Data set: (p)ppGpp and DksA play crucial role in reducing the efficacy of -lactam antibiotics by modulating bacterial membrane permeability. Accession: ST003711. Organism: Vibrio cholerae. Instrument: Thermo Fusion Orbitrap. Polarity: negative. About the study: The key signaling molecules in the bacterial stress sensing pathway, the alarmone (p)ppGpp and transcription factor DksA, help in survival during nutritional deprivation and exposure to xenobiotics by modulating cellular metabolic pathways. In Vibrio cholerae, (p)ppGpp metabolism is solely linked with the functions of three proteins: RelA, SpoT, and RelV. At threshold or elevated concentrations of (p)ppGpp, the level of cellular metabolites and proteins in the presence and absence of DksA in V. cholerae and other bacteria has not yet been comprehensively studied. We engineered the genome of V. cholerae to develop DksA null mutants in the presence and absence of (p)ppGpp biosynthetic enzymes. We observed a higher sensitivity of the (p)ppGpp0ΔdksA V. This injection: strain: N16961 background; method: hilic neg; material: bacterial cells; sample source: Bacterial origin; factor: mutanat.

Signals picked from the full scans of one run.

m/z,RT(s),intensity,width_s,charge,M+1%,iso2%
362.8201,848,8.4e3,72,-,-,-
225.1861,848,5.3e3,198,-,-,-
111.0086,848,5.0e3,77,-,-,-
662.7672,849,6.8e3,67,-,-,-
152.0464,849,5.3e3,156,-,-,-
115.0399,851,3.9e4,99,-,-,-
129.0556,851,3.5e4,23,-,-,-
550.7954,851,4.9e3,63,-,-,-
98.9667,853,4.9e4,19,-,-,-
127.0011,853,4.0e4,35,-,-,-
215.0099,853,7.5e3,65,-,-,-
136.9225,855,5.0e3,44,-,-,-
588.8346,856,8.8e3,68,-,-,-
460.7974,858,5.8e3,42,-,-,-
278.9867,860,5.2e3,42,-,-,-
96.9599,860,5.1e3,141,-,-,-
174.9924,862,4.1e4,95,-,-,-
191.1077,862,5.7e3,84,-,-,-
98.9667,863,4.9e4,23,-,-,-
127.0011,863,3.9e4,32,-,-,-
142.0508,867,8.3e3,225,-,-,-
122.0327,867,7.3e3,86,-,-,-
444.9412,867,5.8e3,146,-,-,-
123.0198,867,5.4e3,191,-,-,-
564.7900,869,9.4e3,217,-,-,-
215.0328,869,5.9e3,137,-,-,-
83.0249,871,3.1e4,73,-,-,-
137.0355,871,1.3e4,472,-,-,-
155.0461,871,5.8e3,83,-,-,-
107.0249,871,5.2e3,69,-,-,-
177.0921,871,5.0e3,54,-,-,-
135.0310,872,5.8e3,35,-,-,-
424.8024,874,9.0e3,26,-,-,-
151.0512,876,5.2e3,405,-,-,-
180.8400,878,7.9e3,49,-,-,-
108.9018,883,4.8e4,214,-,-,-
101.0242,883,4.6e4,81,-,-,-
98.9667,885,4.1e4,9,-,-,-
394.8594,886,1.3e4,387,-,-,-
129.0555,888,3.6e4,33,-,-,-
173.1182,888,6.1e3,107,-,-,-
98.9667,890,4.8e4,7,-,-,-
110.0358,890,7.0e3,46,-,-,-
434.8647,890,5.6e3,79,-,-,-
272.9135,890,5.5e3,175,-,-,-
171.1026,892,3.3e4,444,-,-,-
388.9129,892,6.9e3,93,-,-,-
492.8368,892,6.9e3,98,-,-,-
272.9697,892,5.2e3,180,-,-,-
127.0011,895,3.7e4,10,-,-,-
75.0086,895,3.4e4,313,-,-,-
116.9723,899,5.7e4,10,-,-,-
123.0085,899,6.2e3,32,-,-,-
115.0035,901,5.3e3,83,-,-,-
157.0142,902,3.0e4,9,-,-,-
134.9433,902,2.9e4,9,-,-,-
156.9649,902,2.5e4,12,-,-,-
157.0490,902,1.2e4,9,-,-,-
127.0011,906,3.4e4,7,-,-,-
115.0398,906,3.2e4,7,-,-,-
157.0869,906,2.8e4,7,-,-,-
482.8442,906,8.1e3,219,-,-,-
116.9723,909,5.9e4,110,-,-,-
103.0399,909,7.3e3,189,-,-,-
492.8555,911,6.6e3,90,-,-,-
187.0098,914,9.1e3,387,-,-,-
494.9577,916,5.7e3,244,-,-,-
396.8578,916,5.0e3,72,-,-,-
394.8784,918,9.6e3,169,-,-,-
530.8500,918,5.5e3,56,-,-,-
390.2946,918,5.1e3,47,-,-,-
174.9924,920,3.7e4,107,-,-,-
102.0195,920,1.1e4,494,-,-,-
484.8419,920,6.1e3,210,-,-,-
101.0242,923,4.5e4,82,-,-,-
134.0470,923,4.0e4,49,-,-,-
288.8875,923,1.0e4,357,-,-,-
312.9327,923,6.5e3,231,-,-,-
129.0556,925,3.5e4,34,-,-,-
314.9803,925,1.3e4,354,-,-,-
234.9759,927,1.2e4,485,-,-,-
157.0869,929,3.1e4,85,-,-,-
114.0195,929,1.5e4,425,-,-,-
98.9667,930,5.1e4,12,-,-,-
130.0872,930,2.6e4,62,-,-,-
115.0399,934,3.8e4,42,-,-,-
458.7998,934,7.0e3,135,-,-,-
220.9960,936,5.2e3,92,-,-,-
490.8575,937,1.1e4,88,-,-,-
396.9797,937,7.2e3,56,-,-,-
372.8312,937,4.9e3,14,-,-,-
99.0198,939,5.2e3,75,-,-,-
129.0192,939,5.1e3,68,-,-,-
590.8140,939,5.1e3,40,-,-,-
588.7513,941,5.1e3,76,-,-,-
129.0556,943,3.9e4,14,1,11,-
127.0011,944,4.0e4,61,-,-,-
420.7214,944,5.5e3,42,-,-,-
98.9667,946,5.1e4,16,-,-,-
202.0263,946,1.3e4,363,-,-,-
139.0511,946,5.5e3,30,-,-,-
132.0202,946,5.0e3,113,-,-,-
159.1025,950,8.9e3,85,-,-,-
108.9018,951,4.7e4,72,-,-,-
392.8803,951,2.6e4,628,-,-,-
408.9116,951,1.5e4,313,-,-,-
291.0275,951,5.9e3,55,-,-,-
169.0869,951,5.5e3,244,-,-,-
254.8907,951,5.4e3,70,-,-,-
280.8876,953,6.8e3,88,-,-,-
130.0508,953,5.8e3,42,-,-,-
220.9710,957,2.5e4,618,-,-,-
203.0230,957,1.4e4,379,-,-,-
98.9667,958,5.0e4,14,-,-,-
218.0065,960,1.1e4,442,-,-,-
386.8648,960,9.4e3,296,-,-,-
410.9100,960,5.4e3,94,-,-,-
250.9817,960,5.1e3,40,-,-,-
134.0471,962,3.6e4,16,-,-,-
83.0249,962,3.0e4,27,-,-,-
75.0086,964,3.8e4,84,-,-,-
105.0192,965,3.1e4,159,-,-,-
282.2522,967,5.2e3,167,-,-,-
103.0035,971,4.9e3,140,-,-,-
98.9667,974,4.7e4,18,-,-,-
134.0471,974,3.6e4,14,-,-,-
129.0556,974,3.6e4,28,-,-,-
530.8501,974,4.9e3,90,-,-,-
108.9018,978,4.2e4,9,-,-,-
129.0556,983,3.5e4,22,-,-,-
542.7431,983,6.0e3,387,-,-,-
131.0712,985,1.1e4,676,-,-,-
75.0086,987,4.7e4,87,-,-,-
83.0249,987,2.9e4,71,-,-,-
84.0089,988,1.0e4,59,-,-,-
254.8907,988,6.2e3,120,-,-,-
108.9018,990,4.7e4,24,-,-,-
158.9949,990,1.2e4,110,-,-,-
134.9444,990,5.6e3,17,-,-,-
194.9556,993,5.9e3,222,-,-,-
270.2158,993,5.3e3,95,-,-,-
686.8116,993,5.2e3,29,-,-,-
143.0712,996,3.6e4,518,-,-,-
176.9810,998,8.6e3,273,-,-,-
94.0296,998,5.3e3,64,-,-,-
144.0453,998,5.2e3,57,-,-,-
174.9924,1000,3.8e4,25,-,-,-
312.9269,1002,5.8e3,55,-,-,-
101.0242,1003,4.7e4,12,-,-,-
124.0402,1003,1.5e4,565,-,-,-
202.9874,1003,1.3e4,449,-,-,-
148.0614,1003,8.3e3,131,-,-,-
134.0470,1005,3.7e4,31,-,-,-
396.9798,1005,5.2e3,28,-,-,-
157.0868,1007,2.8e4,17,-,-,-
468.9239,1007,5.0e3,45,-,-,-
129.0555,1009,3.2e4,12,-,-,-
163.0399,1009,5.8e3,217,-,-,-
180.0877,1010,6.9e3,216,-,-,-
254.9680,1012,1.9e4,701,-,-,-
110.8992,1012,1.4e4,7,-,-,-
157.0497,1012,9.1e3,9,-,-,-
99.0085,1012,9.0e3,398,-,-,-
155.0713,1012,5.3e3,141,-,-,-
143.0712,1015,3.5e4,30,-,-,-
98.9666,1017,4.7e4,9,-,-,-
299.0025,1017,8.9e3,162,-,-,-
330.8982,1017,5.1e3,66,-,-,-
127.0011,1019,3.7e4,30,-,-,-
192.9586,1021,1.6e4,432,-,-,-
352.9193,1021,5.3e3,95,-,-,-
174.9924,1022,3.7e4,24,-,-,-
286.8901,1022,1.9e4,584,-,-,-
202.0289,1022,6.3e3,26,-,-,-
116.9723,1024,5.7e4,18,-,-,-
98.9667,1026,4.9e4,9,-,-,-
134.0471,1026,4.0e4,61,-,-,-
172.9578,1026,3.0e4,465,-,-,-
295.1722,1028,5.9e3,35,-,-,-
129.0555,1029,3.6e4,26,-,-,-
108.9018,1031,4.6e4,45,-,-,-
85.0041,1031,6.5e3,81,-,-,-
133.9496,1031,5.3e3,45,-,-,-
116.9723,1033,5.1e4,19,-,-,-
115.0399,1033,3.7e4,17,-,-,-
110.0246,1033,7.5e3,49,-,-,-
152.0464,1033,5.3e3,16,-,-,-
157.0869,1035,3.2e4,21,-,-,-
184.9943,1038,5.0e3,342,-,-,-
101.0242,1040,4.8e4,102,-,-,-
88.0402,1040,1.6e4,309,-,-,-
662.7673,1040,5.2e3,234,-,-,-
129.0555,1042,3.3e4,8,-,-,-
134.9444,1042,5.0e3,35,-,-,-
384.8672,1043,1.6e4,538,-,-,-
88.0038,1045,7.5e3,54,-,-,-
98.9667,1047,4.6e4,12,-,-,-
127.0011,1048,3.4e4,14,-,-,-
103.0035,1048,5.2e3,135,-,-,-
566.7695,1050,5.9e3,49,-,-,-
